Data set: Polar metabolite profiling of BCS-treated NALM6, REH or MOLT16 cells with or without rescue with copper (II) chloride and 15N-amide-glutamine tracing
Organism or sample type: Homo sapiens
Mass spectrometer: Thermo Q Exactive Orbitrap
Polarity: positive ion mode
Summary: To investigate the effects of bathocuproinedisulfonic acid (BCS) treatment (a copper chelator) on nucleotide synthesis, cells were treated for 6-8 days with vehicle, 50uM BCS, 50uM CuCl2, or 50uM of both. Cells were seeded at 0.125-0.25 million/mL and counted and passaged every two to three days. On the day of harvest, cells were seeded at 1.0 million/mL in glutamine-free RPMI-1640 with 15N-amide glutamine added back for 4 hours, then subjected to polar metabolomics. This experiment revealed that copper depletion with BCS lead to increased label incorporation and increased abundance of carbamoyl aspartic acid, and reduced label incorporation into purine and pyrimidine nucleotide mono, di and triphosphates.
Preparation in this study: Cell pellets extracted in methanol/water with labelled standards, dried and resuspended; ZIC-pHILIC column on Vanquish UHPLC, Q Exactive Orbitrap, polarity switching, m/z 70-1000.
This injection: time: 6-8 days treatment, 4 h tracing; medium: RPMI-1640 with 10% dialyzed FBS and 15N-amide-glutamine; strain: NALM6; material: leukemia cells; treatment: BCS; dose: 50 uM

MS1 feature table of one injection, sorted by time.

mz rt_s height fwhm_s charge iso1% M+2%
438.099 501 5.0e5 13 1 15 -
160.061 501 3.4e5 21 - - -
218.066 501 2.7e5 30 - - -
192.058 501 2.7e5 18 - - -
168.077 501 1.8e5 37 - - -
390.113 501 1.6e5 15 - - -
173.021 501 1.5e5 12 - - -
333.060 501 1.3e5 21 - - -
213.016 501 1.1e5 10 - - -
471.113 501 1.1e5 7 - - -
366.114 501 1.1e5 9 - - -
98.984 501 1.1e5 13 - - -
145.099 501 9.5e4 9 - - -
300.069 501 8.3e4 16 - - -
151.050 501 7.9e4 6 - - -
177.088 501 7.9e4 13 - - -
144.139 501 7.8e4 39 - - -
245.113 501 7.8e4 21 - - -
310.110 501 7.7e4 9 - - -
118.065 501 7.1e4 7 - - -
180.087 502 6.8e5 12 - - -
294.081 502 6.3e5 55 - - -
84.044 502 4.8e5 30 - - -
472.109 502 4.7e5 9 - - -
276.070 502 4.6e5 36 - - -
298.093 502 4.4e5 9 - - -
303.048 502 4.3e5 9 - - -
331.043 502 3.9e5 10 - - -
190.072 502 3.6e5 18 - - -
143.045 502 3.1e5 13 - - -
326.087 502 3.1e5 12 - - -
392.107 502 3.0e5 15 - - -
332.074 502 3.0e5 13 - - -
208.082 502 2.8e5 27 - - -
239.066 502 2.2e5 24 - - -
500.105 502 2.0e5 9 - - -
160.024 502 1.8e5 78 - - -
305.097 502 1.7e5 22 - - -
199.072 502 1.6e5 13 - - -
359.038 502 1.5e5 12 - - -
666.131 502 1.3e5 10 - - -
297.096 502 1.3e5 6 - - -
325.029 502 1.3e5 7 - - -
302.052 502 1.2e5 6 - - -
181.061 502 9.5e4 12 - - -
200.017 502 9.4e4 43 - - -
214.083 502 8.9e4 15 - - -
196.061 502 7.1e4 19 - - -
300.993 502 6.6e4 10 - - -
258.060 504 1.9e5 19 - - -
234.097 504 1.9e5 83 - - -
193.048 504 1.5e5 19 - - -
305.000 504 1.4e5 13 - - -
315.079 504 1.4e5 13 - - -
262.102 504 1.3e5 22 - - -
216.087 504 1.2e5 24 - - -
454.118 504 1.1e5 31 - - -
194.085 504 1.0e5 101 - - -
271.042 504 9.3e4 18 - - -
330.047 504 8.8e4 9 - - -
333.092 504 8.6e4 27 - - -
383.092 504 8.0e4 7 - - -
231.050 504 7.4e4 18 - - -
182.045 504 6.6e4 10 - - -
130.050 505 6.5e5 45 - - -
399.086 505 2.1e5 15 - - -
261.071 505 1.5e5 24 - - -
359.071 505 7.7e4 9 - - -
242.175 505 7.4e4 13 - - -
663.451 505 6.8e4 13 - - -
171.040 507 1.3e5 42 - - -
359.057 507 9.0e4 13 - - -
277.128 507 7.1e4 12 - - -
214.071 508 2.6e5 25 - - -
277.102 508 1.7e5 19 - - -
397.072 508 1.6e5 13 - - -
322.105 508 1.6e5 12 - - -
358.054 508 1.2e5 13 - - -
178.123 508 1.0e5 18 - - -
357.081 508 9.5e4 18 - - -
124.040 508 9.5e4 56 - - -
227.102 508 9.1e4 30 - - -
280.102 508 8.5e4 58 - - -
287.086 508 8.1e4 61 - - -
348.138 508 7.9e4 10 - - -
295.084 508 6.6e4 21 - - -
313.033 510 2.0e5 10 - - -
147.040 510 1.9e5 12 - - -
204.050 510 1.8e5 24 - - -
189.985 510 1.4e5 15 - - -
482.094 510 1.2e5 6 - - -
337.075 510 1.2e5 21 - - -
175.108 510 1.1e5 12 - - -
563.110 510 1.1e5 9 - - -
401.213 510 1.1e5 21 - - -
291.081 510 1.1e5 24 - - -
166.091 510 8.0e4 21 - - -
284.097 510 7.6e4 30 - - -
138.092 510 6.9e4 10 - - -
87.092 511 6.7e5 6 - - -
